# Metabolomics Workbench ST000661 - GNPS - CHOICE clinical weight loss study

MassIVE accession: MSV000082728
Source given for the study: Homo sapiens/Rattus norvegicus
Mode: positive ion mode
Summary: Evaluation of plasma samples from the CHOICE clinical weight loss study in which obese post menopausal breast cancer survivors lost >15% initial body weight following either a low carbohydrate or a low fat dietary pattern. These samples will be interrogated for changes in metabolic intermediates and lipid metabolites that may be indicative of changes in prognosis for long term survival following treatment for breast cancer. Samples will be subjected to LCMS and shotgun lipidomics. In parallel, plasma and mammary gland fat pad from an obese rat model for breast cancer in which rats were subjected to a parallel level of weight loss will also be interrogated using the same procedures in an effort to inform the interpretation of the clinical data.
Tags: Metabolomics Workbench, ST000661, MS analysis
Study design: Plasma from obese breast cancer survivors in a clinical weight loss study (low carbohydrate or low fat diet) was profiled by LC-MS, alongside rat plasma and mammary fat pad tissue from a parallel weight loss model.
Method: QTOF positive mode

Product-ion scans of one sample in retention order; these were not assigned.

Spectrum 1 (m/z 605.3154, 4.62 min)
217.0175   25.9%
269.1301   2.5%
279.1113   1.3%
399.1484   5.2%
411.0432   24.8%
587.0514   1.9%
605.3113   100.0%

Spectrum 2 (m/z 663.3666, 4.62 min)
59.0638   23.8%
195.0372   4.1%
605.3090   14.3%
663.3673   100.0%

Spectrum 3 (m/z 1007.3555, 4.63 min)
479.0801   3.8%
895.2296   41.6%
951.2946   21.7%
1007.3567   100.0%

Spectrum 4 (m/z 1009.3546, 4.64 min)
481.0768   4.0%
896.2358   3.8%
897.2308   39.1%
953.2960   25.3%
1009.3577   100.0%

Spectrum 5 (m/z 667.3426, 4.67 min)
433.1556   5.7%
510.1911   10.5%
566.2462   8.9%
621.3176   14.5%
622.3120   100.0%

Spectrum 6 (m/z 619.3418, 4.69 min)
431.1367   20.9%
617.6554   100.0%

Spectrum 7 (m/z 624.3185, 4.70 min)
223.0521   2.8%
224.0553   3.3%
225.0590   2.4%
272.2086   2.0%
273.2105   1.8%
280.1173   2.2%
281.1226   2.0%
282.1239   2.0%
337.1814   2.0%
454.1301   1.8%
455.1258   5.1%
456.1338   4.8%
510.1836   3.2%
511.1909   14.5%
512.1940   21.0%
567.2548   7.4%
568.2581   16.1%
624.3187   100.0%

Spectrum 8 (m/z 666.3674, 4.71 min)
509.1832   11.4%
565.2466   7.8%
621.3096   100.0%
666.3671   94.6%

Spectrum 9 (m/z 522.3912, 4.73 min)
155.0114   3.0%
350.3757   43.4%
368.3922   15.0%
504.3741   21.7%
522.3917   100.0%

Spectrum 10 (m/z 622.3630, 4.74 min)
223.0532   21.6%
224.0563   12.0%
271.2065   9.6%
272.2101   12.7%
279.1156   18.3%
280.1190   14.8%
335.1781   13.3%
336.1823   18.5%
398.0646   5.7%
433.1553   7.9%
434.1594   10.0%
453.1232   18.9%
454.1277   31.3%
509.1859   39.5%
510.1898   100.0%
565.2488   13.5%
566.2520   66.9%
620.3449   6.1%

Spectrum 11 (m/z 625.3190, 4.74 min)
223.0509   24.5%
224.0548   14.0%
271.2043   6.5%
279.1162   10.9%
280.1189   10.5%
335.1794   6.3%
397.0625   8.9%
434.1596   10.5%
453.1239   15.0%
454.1243   22.6%
509.1846   28.1%
510.1901   22.0%
512.1962   13.4%
513.1965   9.7%
565.2477   80.1%
569.2608   14.2%
622.3138   31.1%
625.3212   100.0%

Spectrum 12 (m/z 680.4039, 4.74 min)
59.0649   69.4%
60.0673   8.6%
60.0838   8.0%
453.1245   4.6%
509.1856   14.4%
565.2479   13.0%
621.3102   100.0%
622.3134   9.7%
678.2142   9.5%

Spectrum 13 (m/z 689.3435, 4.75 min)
69.0481   14.2%
223.0573   0.8%
271.2135   2.4%
621.3093   10.0%
629.3358   6.9%
648.3080   0.9%
689.3465   100.0%

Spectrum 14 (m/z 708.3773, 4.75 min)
88.0774   11.8%
184.0740   1.0%
197.1378   0.6%
223.0588   0.9%
433.1518   0.9%
453.1246   1.2%
509.1825   1.3%
565.2467   2.0%
621.3097   14.3%
708.3759   100.0%

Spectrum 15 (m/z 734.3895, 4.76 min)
114.0916   4.2%
509.1862   11.5%
621.3117   100.0%
720.2811   11.6%
734.3969   64.1%

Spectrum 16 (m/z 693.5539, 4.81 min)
73.0789   1.8%
184.0742   37.8%
185.0767   4.5%
186.0784   2.3%
453.1294   2.3%
509.1851   5.7%
565.2459   3.9%
621.3107   22.0%
693.5492   100.0%

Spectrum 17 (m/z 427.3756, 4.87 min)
59.0636   5.4%
149.0955   17.3%
165.0891   100.0%
177.0948   33.0%
191.1054   36.7%
217.0174   19.5%
231.1381   10.8%
297.1864   12.2%
324.9077   19.1%
364.2436   13.5%
367.0761   33.9%

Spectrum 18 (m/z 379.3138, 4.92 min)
55.0585   4.2%
71.0873   4.8%
113.1372   4.5%
119.0638   6.2%
149.0234   100.0%
195.0366   7.9%
196.9462   7.9%
214.9513   8.3%
249.0787   17.8%
258.9679   9.1%
261.1517   22.8%
317.1287   7.5%
379.3143   33.0%

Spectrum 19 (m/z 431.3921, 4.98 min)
116.9689   21.0%
195.0360   68.0%
237.0824   100.0%

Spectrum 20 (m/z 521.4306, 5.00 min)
59.0616   14.7%
195.0347   32.2%
210.9910   2.9%
445.3656   8.3%
521.4281   100.0%

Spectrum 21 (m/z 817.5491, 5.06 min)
163.1114   7.7%
179.1063   5.1%
184.0725   3.2%
195.0351   4.1%
219.1742   27.8%
346.1784   2.5%
364.1873   5.6%
470.2298   10.1%
526.2860   15.9%
576.2664   3.1%
632.3359   14.8%
670.3940   3.6%
688.3941   54.8%
697.5304   4.6%
713.4904   7.7%
744.4564   32.0%
800.5211   19.5%
817.5508   100.0%

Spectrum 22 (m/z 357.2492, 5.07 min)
86.1143   4.6%
104.1054   2.5%
118.9202   8.1%
162.9465   34.7%
236.2349   3.8%
348.2381   40.8%
357.2493   100.0%

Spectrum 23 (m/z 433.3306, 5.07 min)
57.0730   8.9%
71.0886   11.9%
85.1041   10.8%
116.9666   7.6%
134.9775   2.7%
141.1629   2.8%
149.0229   39.8%
195.0322   13.1%
195.0428   14.8%
196.0330   13.2%
238.9993   23.1%
239.0847   7.3%
416.2574   19.2%
433.3254   100.0%

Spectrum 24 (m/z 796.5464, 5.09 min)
184.0728   20.1%
304.0261   2.5%
613.4637   3.6%
639.4509   3.7%
698.5164   10.0%
698.5485   3.1%
714.4855   1.6%
737.4717   4.7%
766.4772   2.4%
796.5422   100.0%

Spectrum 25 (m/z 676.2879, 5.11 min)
125.0010   5.5%
184.0732   100.0%
185.0759   9.5%
616.1705   5.5%

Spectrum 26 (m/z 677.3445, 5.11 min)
124.9990   4.3%
184.0731   100.0%
185.0769   26.1%
186.0765   5.3%
617.1944   5.5%
658.5415   4.6%

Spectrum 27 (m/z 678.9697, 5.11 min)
86.0980   6.4%
124.9978   9.1%
184.0733   100.0%
185.0782   41.0%
186.0791   39.6%
676.4532   6.7%

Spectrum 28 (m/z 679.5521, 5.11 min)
59.0630   6.8%
59.0794   1.2%
184.0738   18.3%
185.0784   11.6%
186.0810   19.0%
187.0842   4.8%
188.0751   1.5%
677.2018   1.4%
679.5520   100.0%

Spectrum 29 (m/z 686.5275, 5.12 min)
86.1006   2.2%
184.0736   7.0%
280.2733   2.7%
467.3730   10.3%
474.4610   12.1%
492.4665   7.9%
514.4631   9.0%
638.4433   2.0%
675.5353   22.3%
675.5585   3.1%
675.5784   4.1%
686.5239   100.0%

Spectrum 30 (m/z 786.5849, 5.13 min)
184.0724   19.7%
184.0881   3.3%
638.4468   2.0%
697.5197   2.1%
728.5223   33.3%
786.5949   100.0%

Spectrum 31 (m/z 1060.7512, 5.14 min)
638.4568   16.6%
694.5250   6.1%
697.5254   55.2%
749.4725   4.0%
1029.5901   2.3%
1031.7865   2.3%
1060.7644   100.0%

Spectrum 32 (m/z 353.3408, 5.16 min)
69.0724   43.6%
127.0903   4.6%
146.8732   21.5%
148.8886   17.2%
190.9431   5.3%
195.0327   12.1%
232.9826   100.0%
233.0135   4.7%
250.9968   5.8%
285.2794   15.0%
293.0040   68.6%
311.1868   9.5%
353.3412   90.9%

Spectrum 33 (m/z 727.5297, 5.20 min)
184.0730   9.0%
185.0783   1.2%
544.4709   12.7%
668.4617   26.3%
725.1996   1.2%
727.5317   100.0%

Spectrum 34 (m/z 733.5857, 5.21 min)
184.0726   42.1%
465.3422   7.6%
675.5441   10.3%
715.5779   7.5%
733.5829   100.0%

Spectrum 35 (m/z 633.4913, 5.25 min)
163.1111   7.0%
236.2372   16.2%
264.2587   4.8%
280.2617   5.0%
299.1394   5.9%
474.4658   37.5%
492.4798   100.0%
573.3208   7.5%
615.4810   12.1%
615.5194   5.1%
633.4996   92.9%

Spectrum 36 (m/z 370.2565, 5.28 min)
79.0578   2.9%
81.0716   4.5%
118.9193   8.1%
162.9470   29.0%
180.9590   8.9%
222.0212   4.9%
240.0290   7.7%
262.2594   32.2%
361.2568   52.6%
370.2570   100.0%

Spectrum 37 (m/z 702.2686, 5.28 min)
125.0014   5.1%
184.0738   100.0%
185.0771   5.3%
683.5533   6.3%
700.3681   4.7%

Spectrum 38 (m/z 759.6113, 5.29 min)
184.0733   36.5%
701.5566   100.0%

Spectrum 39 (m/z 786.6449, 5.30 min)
86.0988   5.6%
183.9791   0.9%
184.0727   18.8%
185.0790   0.9%
198.0956   2.1%
715.5656   2.5%
768.5470   3.7%
786.6442   100.0%

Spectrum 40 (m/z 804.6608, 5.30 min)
104.1086   4.3%
184.0732   23.7%
185.0769   4.5%
185.0953   1.0%
503.2918   3.2%
518.4935   2.1%
540.4680   1.1%
621.5216   1.2%
665.4715   1.2%
720.5245   5.0%
745.4500   2.9%
745.4896   1.9%
786.5975   2.0%
799.5340   6.6%
799.5737   1.3%
801.9706   2.0%
804.6615   100.0%

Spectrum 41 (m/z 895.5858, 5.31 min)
184.0734   20.9%
701.5598   100.0%
895.5875   20.0%

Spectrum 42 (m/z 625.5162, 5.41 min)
116.9695   4.9%
135.1181   1.3%
195.0353   31.7%
237.0811   4.2%
265.2490   1.7%
339.2877   11.5%
431.3530   4.6%
625.5217   100.0%

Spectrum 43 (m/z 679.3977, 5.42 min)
59.0644   100.0%
184.0735   88.3%
186.0759   20.2%
195.0345   8.3%
531.0318   13.6%
619.1868   22.1%
621.3431   82.9%

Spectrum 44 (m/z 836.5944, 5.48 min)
184.0742   22.0%
777.4442   7.1%
778.5367   100.0%
810.5327   4.1%
826.5343   7.3%
836.5878   36.7%

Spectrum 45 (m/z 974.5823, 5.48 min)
184.0739   12.6%
780.5553   100.0%
974.5823   28.5%

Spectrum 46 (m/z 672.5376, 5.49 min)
236.2343   10.8%
236.2485   6.5%
474.4675   6.1%
492.4725   36.6%
492.4944   12.4%
654.5283   100.0%
672.5376   34.0%

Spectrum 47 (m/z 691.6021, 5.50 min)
184.0732   100.0%
185.0768   35.0%
186.0781   14.5%

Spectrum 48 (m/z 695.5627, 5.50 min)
184.0725   2.6%
184.0837   1.8%
186.0786   1.9%
482.4857   1.5%
482.5038   1.8%
494.4930   2.4%
512.5006   13.2%
580.5364   26.1%
636.4993   28.5%
695.5646   100.0%

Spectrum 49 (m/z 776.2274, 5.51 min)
184.0738   13.6%
207.0331   5.2%
266.9955   10.6%
281.0516   18.7%
285.0141   4.0%
297.0931   3.1%
341.0229   12.7%
355.0689   33.7%
371.1017   53.4%
415.0419   6.1%
429.0914   30.4%
445.1254   28.8%
503.1036   6.7%
593.4470   8.7%
717.4299   3.2%
730.5314   7.3%
741.2045   21.1%
776.2297   100.0%

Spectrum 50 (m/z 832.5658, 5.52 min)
184.0730   33.7%
185.0713   1.5%
262.0577   6.8%
452.2543   2.4%
563.3514   4.0%
632.4097   4.2%
646.4421   1.4%
647.4287   4.3%
647.4696   12.8%
676.4517   17.4%
687.5013   31.8%
735.5266   4.5%
750.5444   4.6%
774.5646   15.6%
786.5765   3.1%
832.5652   100.0%

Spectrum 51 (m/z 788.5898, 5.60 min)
184.0731   18.1%
730.5370   100.0%
788.5930   25.8%

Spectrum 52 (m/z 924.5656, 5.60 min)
184.0731   12.8%
730.5367   100.0%
924.5682   27.1%

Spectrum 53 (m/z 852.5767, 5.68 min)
146.9821   5.0%
647.5051   9.3%
669.4837   100.0%
793.4765   77.8%

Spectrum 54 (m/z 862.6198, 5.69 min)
184.0724   25.4%
264.2668   4.1%
520.5096   22.7%
526.3301   5.0%
538.5226   5.4%
602.5191   8.3%
780.5471   8.6%
802.5369   7.6%
804.5528   100.0%
844.6280   13.8%
862.6180   37.7%

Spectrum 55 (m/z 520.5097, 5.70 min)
184.0732   20.9%
195.0308   4.2%
264.2683   55.9%
502.4973   30.2%
520.5070   100.0%

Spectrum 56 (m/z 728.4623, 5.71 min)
184.0734   100.0%
219.1742   18.7%
545.4999   4.4%
669.4880   17.6%

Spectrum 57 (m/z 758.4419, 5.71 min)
184.0735   100.0%
185.0768   23.2%
186.0787   9.8%

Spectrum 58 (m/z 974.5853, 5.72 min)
184.0733   11.6%
780.5541   100.0%
974.5803   25.4%

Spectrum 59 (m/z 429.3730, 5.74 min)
109.1028   1.8%
137.0952   1.2%
149.0974   2.1%
163.1132   6.9%
165.0921   29.2%
175.1140   1.7%
191.1080   11.4%
205.1239   3.6%
219.1436   1.9%
247.1698   1.3%
373.3051   3.3%
411.3587   2.6%
411.3773   1.7%
429.3759   100.0%

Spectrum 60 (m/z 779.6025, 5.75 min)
146.9812   10.1%
184.0737   31.5%
574.4861   15.8%
595.4707   14.0%
596.4716   86.9%
719.4684   13.3%
720.4666   100.0%
756.5718   5.1%
777.0666   8.0%
777.1074   9.9%
